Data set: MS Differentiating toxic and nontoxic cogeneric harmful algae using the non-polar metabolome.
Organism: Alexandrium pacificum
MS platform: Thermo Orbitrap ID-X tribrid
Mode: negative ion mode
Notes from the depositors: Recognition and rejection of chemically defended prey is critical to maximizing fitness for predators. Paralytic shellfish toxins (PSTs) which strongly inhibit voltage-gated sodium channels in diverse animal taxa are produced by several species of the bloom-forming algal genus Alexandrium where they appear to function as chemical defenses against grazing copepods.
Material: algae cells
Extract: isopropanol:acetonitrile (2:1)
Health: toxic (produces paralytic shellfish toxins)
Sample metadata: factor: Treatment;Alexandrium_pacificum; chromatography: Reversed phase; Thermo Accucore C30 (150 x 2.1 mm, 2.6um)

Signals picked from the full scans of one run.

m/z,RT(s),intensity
661.614,304,3.0e5
563.504,304,2.1e5
507.479,304,1.7e5
706.563,304,1.7e5
675.629,304,1.5e5
1069.663,304,1.2e5
745.573,304,1.0e5
685.469,304,8.9e4
747.590,304,8.7e4
659.489,305,4.9e5
771.484,305,4.6e5
677.584,305,3.1e5
716.524,305,2.8e5
771.589,305,2.6e5
1301.974,305,2.6e5
681.531,305,2.2e5
655.515,305,2.0e5
773.467,305,1.8e5
988.710,305,1.2e5
294.950,305,1.1e5
635.598,305,3.8e5
397.889,305,1.5e5
994.650,305,1.1e5
316.948,305,9.2e4
605.587,306,4.3e5
818.592,306,2.5e5
698.540,306,1.5e5
767.579,306,1.1e5
368.999,306,9.4e4
1005.683,306,2.8e5
607.603,306,1.3e5
341.145,306,1.1e5
703.599,307,2.4e5
981.524,307,1.1e5
651.520,307,9.4e4
1173.291,308,3.1e5
639.484,308,2.5e5
797.605,308,1.1e5
789.625,308,2.6e5
728.515,308,1.9e5
797.499,308,1.3e5
799.482,308,8.8e4
844.607,309,2.3e5
704.603,309,9.4e4
194.989,309,9.0e4
779.652,309,4.5e5
685.505,309,1.1e5
801.523,309,8.5e4
305.023,310,9.2e4
417.017,310,8.6e4
774.465,310,3.5e5
728.475,310,2.3e5
1080.698,310,2.0e5
759.550,310,1.1e5
226.995,310,1.1e5
811.552,311,1.4e5
721.468,311,1.4e5
800.481,311,1.3e5
695.452,311,1.1e5
653.480,312,5.2e5
627.465,312,4.0e5
1227.670,312,3.0e5
652.484,312,1.5e5
613.331,312,1.4e5
855.559,312,1.3e5
856.562,312,1.3e5
831.572,313,1.0e5
695.503,314,4.0e5
686.503,314,3.8e5
649.513,314,3.0e5
511.486,314,2.2e5
749.534,314,1.9e5
753.556,314,1.7e5
921.541,314,1.0e5
1436.166,314,9.8e4
584.525,314,3.3e5
719.656,314,3.2e5
853.554,314,2.6e5
699.568,314,1.7e5
746.487,314,1.5e5
509.495,314,1.4e5
523.511,314,1.3e5
598.516,314,1.1e5
571.497,315,3.9e5
741.579,315,2.2e5
731.594,315,1.7e5
777.698,315,1.4e5
873.625,315,1.1e5
800.553,315,1.1e5
727.494,315,1.0e5
1279.973,315,3.9e5
1225.981,315,2.8e5
705.640,315,2.0e5
577.520,315,1.7e5
993.646,315,1.7e5
791.641,315,1.4e5
173.435,315,1.4e5
636.601,315,1.3e5
845.630,315,1.1e5
1824.459,315,1.1e5
844.571,315,1.0e5
761.667,315,9.1e4
625.460,316,3.1e5
667.515,316,2.7e5
507.479,316,2.3e5
653.500,316,2.2e5
1252.977,316,2.1e5
720.659,316,1.6e5
855.636,316,2.5e5
622.541,316,2.3e5
255.233,316,1.6e5
563.504,316,1.4e5
767.594,316,1.2e5
749.466,316,8.6e4
635.598,317,3.3e5
706.563,317,1.5e5
1490.057,317,1.1e5
580.494,317,8.6e4
658.518,318,5.4e5
858.548,318,3.3e5
628.552,318,3.1e5
685.537,318,1.6e5
564.507,318,1.0e5
945.649,318,1.0e5
926.536,318,9.7e4
1544.021,318,4.6e5
951.514,318,1.9e5
923.641,318,1.5e5
661.505,318,1.2e5
1699.093,318,1.1e5
1578.082,319,2.7e5
943.501,319,1.9e5
1577.079,319,1.7e5
830.592,319,1.2e5
1570.037,319,1.0e5
1089.504,319,1.0e5
1862.060,319,3.7e5
704.515,319,2.2e5
1725.106,319,2.1e5
1571.039,319,1.9e5
952.551,319,1.9e5
1132.825,319,1.7e5
1279.990,319,1.1e5
1067.507,319,1.1e5
651.026,319,8.8e4
692.566,320,1.2e5
433.012,320,1.0e5
408.991,320,8.7e4
415.021,320,8.6e4
664.309,320,2.6e5
773.499,320,1.0e5
605.587,321,3.8e5
801.565,321,2.5e5
722.503,321,1.6e5
692.664,321,1.3e5
723.506,321,1.3e5
844.607,321,1.1e5
1594.036,321,3.6e5
831.559,321,2.3e5
676.513,321,2.1e5
684.487,321,2.1e5
788.555,321,1.8e5
598.497,321,1.6e5
560.481,322,2.6e5
779.652,322,1.5e5
856.607,322,9.6e4
819.615,322,8.8e4
1354.005,323,5.3e5
905.652,323,4.2e5
787.552,323,4.0e5
775.558,323,3.6e5
801.629,323,2.4e5
638.497,323,1.5e5
1353.008,323,1.2e5
1212.022,323,1.1e5
998.514,323,8.7e4
900.657,323,5.2e5
667.515,323,3.0e5
1381.008,323,2.3e5
796.503,323,1.9e5
678.476,323,1.8e5
787.610,323,1.2e5
996.666,323,8.5e4
779.725,324,3.7e5
580.530,324,9.4e4
800.626,324,3.6e5
694.524,324,2.0e5
527.433,324,1.0e5
805.729,324,9.4e4
731.692,324,8.9e4
1380.004,325,3.3e5
677.473,325,3.1e5
1121.934,325,2.8e5
991.506,325,2.7e5
255.233,325,2.3e5
1037.511,325,2.1e5
811.594,325,1.5e5
948.681,325,1.0e5
781.563,325,9.6e4
799.482,325,4.9e5
